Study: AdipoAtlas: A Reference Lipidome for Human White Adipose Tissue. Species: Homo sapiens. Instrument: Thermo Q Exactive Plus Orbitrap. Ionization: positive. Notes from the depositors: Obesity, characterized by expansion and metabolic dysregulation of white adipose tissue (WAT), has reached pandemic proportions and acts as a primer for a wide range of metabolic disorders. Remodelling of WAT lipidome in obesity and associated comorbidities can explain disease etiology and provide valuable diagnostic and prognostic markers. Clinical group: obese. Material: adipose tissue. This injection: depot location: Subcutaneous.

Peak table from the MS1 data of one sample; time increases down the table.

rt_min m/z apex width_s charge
51.16 131.962 3.1e6 5 -
51.16 118.087 3.0e6 7 -
51.21 121.966 6.7e6 5 -
51.21 123.965 3.4e6 9 -
51.22 158.027 2.1e7 8 1
51.22 131.962 2.7e6 2 -
51.23 146.980 5.0e7 4 1
51.25 100.076 4.4e6 3 -
51.25 131.962 2.9e6 5 -
51.26 105.954 1.2e7 5 -
51.27 121.966 6.5e6 4 1
51.27 147.984 2.2e6 5 1
51.28 164.013 6.1e6 7 -
51.30 105.954 1.2e7 5 -
51.31 146.980 5.1e7 7 -
51.31 103.956 2.4e7 3 -
51.31 100.076 4.1e6 5 -
51.33 121.966 6.0e6 2 -
51.34 215.089 2.2e6 17 -
51.34 158.027 2.2e7 6 1
51.34 105.954 1.1e7 5 -
51.35 103.956 2.6e7 5 -
51.35 121.966 6.7e6 7 -
51.35 123.965 3.2e6 4 -
51.38 146.980 4.8e7 3 -
51.38 123.965 3.3e6 5 -
51.39 103.132 1.3e7 3 -
51.40 164.013 5.8e6 7 -
51.40 145.986 4.8e6 14 -
51.41 131.962 2.8e6 10 -
51.42 103.956 2.5e7 4 -
51.43 118.065 2.4e6 13 -
51.46 118.065 2.5e6 8 -
51.47 158.027 2.1e7 4 -
51.47 198.185 1.5e7 134 -
51.47 121.966 6.6e6 2 -
51.47 145.986 4.3e6 3 -
51.47 118.087 3.1e6 7 -
51.49 146.980 4.8e7 5 1
51.50 144.982 1.0e8 4 -
51.50 100.076 4.3e6 10 -
51.50 166.011 2.5e6 10 -
51.53 158.027 2.2e7 9 1
51.53 105.954 1.1e7 3 -
51.54 146.980 4.4e7 3 -
51.56 103.956 2.3e7 6 -
51.59 103.132 1.4e7 6 1
51.59 118.087 3.2e6 3 -
51.59 123.965 3.1e6 18 -
51.60 105.954 1.1e7 4 -
51.60 147.984 2.3e6 8 -
51.60 131.962 2.6e6 4 -
51.61 215.089 2.1e6 18 -
51.65 118.087 3.0e6 5 -
51.65 166.011 2.4e6 12 -
51.66 164.013 5.3e6 14 -
51.66 100.076 4.2e6 10 -
51.67 103.956 2.3e7 5 -
51.67 105.954 9.8e6 2 -
51.69 131.962 2.2e6 4 -
51.70 144.982 9.6e7 7 -
51.71 146.980 4.4e7 8 1
51.72 103.956 2.3e7 5 -
51.72 121.966 5.4e6 2 -
51.76 121.966 5.3e6 4 -
51.77 144.982 9.2e7 5 -
51.78 118.087 2.8e6 6 -
51.79 158.027 2.2e7 14 -
51.79 131.962 2.4e6 6 -
51.79 105.954 9.5e6 5 -
51.79 121.966 5.3e6 4 -
51.80 144.982 9.0e7 3 -
51.80 146.980 4.2e7 5 -
51.80 123.965 2.8e6 7 -
51.81 103.132 1.4e7 6 -
51.81 118.087 3.0e6 9 -
51.83 100.076 4.6e6 10 -
51.85 144.982 9.3e7 5 -
51.85 146.980 4.2e7 5 -
51.85 103.956 1.9e7 3 -
51.85 105.954 8.9e6 4 -
51.85 131.962 2.4e6 8 -
51.86 123.965 2.6e6 4 -
51.87 103.132 1.4e7 5 -
51.88 118.065 2.4e6 9 -
51.89 121.966 5.3e6 5 -
51.90 166.011 2.4e6 38 -
51.91 144.982 8.9e7 8 -
51.91 146.980 4.2e7 10 1
51.92 105.954 9.3e6 11 -
51.92 100.076 4.2e6 4 -
51.92 144.982 8.7e7 2 -
51.92 118.065 2.5e6 4 -
51.94 103.132 1.4e7 5 -
51.95 118.087 2.8e6 3 -
52.00 158.027 2.0e7 4 -
52.02 118.065 2.4e6 8 -
52.03 100.076 4.3e6 13 -
52.03 118.087 2.9e6 4 -
52.04 144.982 8.7e7 3 -
52.04 198.185 1.5e7 21 -
52.04 121.966 4.9e6 3 -
52.07 146.980 3.5e7 3 1
52.07 103.956 1.9e7 3 -
52.07 118.087 2.8e6 3 -
52.11 105.954 9.2e6 3 -
52.11 121.966 4.9e6 4 -
52.11 123.965 2.5e6 15 1
52.12 144.982 8.2e7 6 -
52.13 103.956 1.9e7 3 -
52.16 118.065 2.3e6 9 -
52.17 144.982 8.0e7 3 1
52.17 158.027 2.2e7 4 -
52.17 121.966 4.7e6 4 -
52.17 118.087 3.0e6 6 -
52.17 214.095 2.1e6 31 -
52.18 105.954 8.9e6 6 -
52.18 141.000 7.1e6 11 1
52.19 121.966 4.6e6 4 -
52.20 131.962 2.3e6 18 -
52.21 144.982 7.8e7 4 -
52.21 118.087 3.0e6 3 -
52.25 123.965 2.3e6 9 -
52.26 118.065 2.3e6 6 -
52.27 146.980 3.6e7 4 -
52.27 100.076 4.4e6 8 -
52.27 118.087 2.9e6 5 -
52.29 144.982 7.7e7 3 -
52.29 121.966 4.4e6 5 -
52.30 158.027 2.1e7 5 -
52.30 103.132 1.3e7 3 -
52.30 141.000 6.9e6 7 -
52.32 146.980 3.5e7 3 -
52.32 103.956 1.9e7 10 -
52.34 105.954 8.9e6 3 -
52.34 145.986 3.3e6 5 -
52.36 146.980 3.6e7 3 -
52.36 121.966 4.9e6 3 -
52.36 118.065 2.4e6 5 -
52.36 118.087 3.1e6 4 -
52.39 121.966 4.3e6 2 -
52.39 100.076 4.2e6 3 -
52.40 144.982 7.3e7 2 1
52.42 131.962 2.2e6 10 -
52.44 100.076 4.1e6 3 -
52.45 121.966 4.4e6 5 -
52.49 158.027 2.1e7 4 -
52.49 105.954 8.0e6 4 -
52.50 144.982 7.5e7 5 -
52.50 146.980 3.6e7 13 1
52.51 118.087 3.0e6 11 -
52.51 118.065 2.3e6 4 -
52.53 158.027 2.2e7 11 1
52.53 105.954 7.8e6 4 -
52.54 141.000 6.9e6 21 -
52.54 215.089 2.2e6 34 1
52.55 145.986 3.2e6 4 -
52.56 123.965 2.3e6 17 1
52.58 103.956 1.7e7 7 -
52.59 121.966 4.6e6 13 -
52.60 144.982 7.2e7 9 -
52.60 146.980 3.1e7 2 -
52.60 103.132 1.4e7 11 -
52.62 100.076 4.3e6 11 -
52.63 164.013 4.0e6 5 -
52.63 118.065 2.5e6 9 -
52.66 215.089 2.2e6 9 -
52.67 103.132 1.3e7 4 -
52.67 100.076 4.2e6 8 -
52.68 145.986 3.3e6 9 -
52.68 164.013 3.2e6 3 -
52.71 158.027 2.1e7 3 -
52.74 103.956 1.6e7 8 -
52.75 144.982 6.9e7 8 -
52.75 118.087 3.0e6 5 -
52.76 158.027 2.1e7 6 -
52.78 118.065 2.3e6 9 -
52.80 145.986 3.0e6 9 -
52.84 118.087 3.0e6 5 -
52.85 103.956 1.5e7 5 -
52.85 121.966 3.8e6 2 -
52.86 144.982 6.7e7 4 -
52.87 146.980 3.1e7 7 -
52.87 164.013 3.8e6 15 -
52.88 118.087 2.7e6 3 -
52.90 103.956 1.6e7 3 -
52.90 141.000 6.9e6 8 -
52.91 158.027 2.2e7 4 1
52.91 105.954 7.3e6 5 -
52.91 121.966 4.0e6 11 -
52.91 214.084 2.0e6 9 -
52.92 146.980 3.0e7 9 -
52.92 215.089 2.1e6 21 -
52.93 103.956 1.5e7 3 -
52.95 144.982 6.5e7 6 -
52.96 103.956 1.3e7 4 -
52.98 158.027 2.0e7 6 -
53.00 118.065 2.4e6 6 -
53.03 144.982 6.3e7 6 -
53.04 198.185 1.5e7 87 -
53.04 103.956 1.4e7 8 -
53.06 118.065 2.3e6 6 -
53.09 105.954 6.6e6 3 -
53.09 141.000 6.5e6 7 -
53.09 145.986 3.1e6 12 -
53.09 118.087 2.9e6 6 -
53.13 118.087 3.1e6 2 -
53.13 146.980 3.0e7 6 -
53.14 100.076 4.3e6 16 -
53.15 105.954 6.5e6 5 -
53.15 145.986 2.8e6 10 -
53.18 118.065 2.3e6 4 -
53.20 158.027 2.2e7 10 1
53.20 100.076 4.5e6 4 -
53.20 121.966 3.7e6 3 -
53.20 118.087 2.9e6 5 -
53.21 144.982 5.9e7 4 1
53.24 103.956 1.4e7 6 -
53.24 141.000 7.1e6 8 -
53.25 105.954 6.3e6 4 -
53.27 100.076 4.1e6 5 -
53.27 121.966 3.5e6 7 -
53.28 118.065 2.2e6 5 -
53.30 141.000 6.8e6 12 -
53.31 158.027 2.2e7 18 -
53.31 216.085 1.4e7 283 -
53.31 118.087 2.9e6 15 -
53.33 164.013 3.2e6 15 -
53.33 118.065 2.4e6 4 -
53.35 100.076 4.4e6 8 -
53.37 144.982 5.9e7 6 -
53.37 103.956 1.4e7 9 -
53.37 121.966 3.5e6 4 -
53.39 118.065 2.2e6 4 -
53.40 105.954 6.4e6 3 -
53.41 214.084 2.1e6 22 -
53.43 146.980 2.6e7 4 -
53.44 121.966 3.7e6 4 -
53.45 103.132 1.4e7 2 -
53.45 100.076 4.4e6 4 -
53.47 144.982 5.9e7 16 -
53.47 103.956 1.4e7 6 1
53.47 141.000 7.0e6 7 1
53.50 145.986 2.5e6 2 -
53.51 118.087 2.9e6 10 -
53.52 100.076 4.2e6 13 -
53.53 164.013 2.9e6 21 -
53.53 118.065 2.5e6 9 -
53.55 146.980 2.4e7 4 -
53.55 158.027 2.0e7 3 -
53.58 103.956 1.4e7 4 -
53.58 103.132 1.4e7 5 -
53.58 121.966 3.5e6 11 -
53.59 141.000 6.9e6 4 -
53.59 105.954 6.1e6 4 -
53.62 145.986 2.6e6 5 1
53.62 118.065 2.3e6 4 -
53.63 118.087 2.8e6 3 -
53.64 158.027 2.2e7 8 -
53.64 103.956 1.4e7 5 -
53.64 105.954 6.2e6 4 -
53.72 105.954 6.0e6 6 -
53.72 118.087 3.0e6 4 -
53.72 145.986 2.7e6 7 -
53.76 144.982 5.8e7 5 -
53.76 118.065 2.4e6 3 -
53.78 158.027 1.9e7 6 -
53.78 103.956 1.3e7 5 -
53.79 141.000 6.6e6 13 -
53.79 121.966 3.2e6 12 -
53.84 103.956 1.2e7 4 -
53.84 100.076 4.4e6 15 -
53.85 146.980 2.5e7 5 -
53.85 103.956 1.2e7 5 -
53.85 105.954 5.8e6 6 -
53.86 144.982 5.4e7 4 -
53.86 118.087 3.2e6 6 -
53.87 103.956 1.2e7 3 -
53.87 118.065 2.3e6 11 -
53.92 158.027 2.2e7 8 -
53.96 145.986 2.6e6 9 -
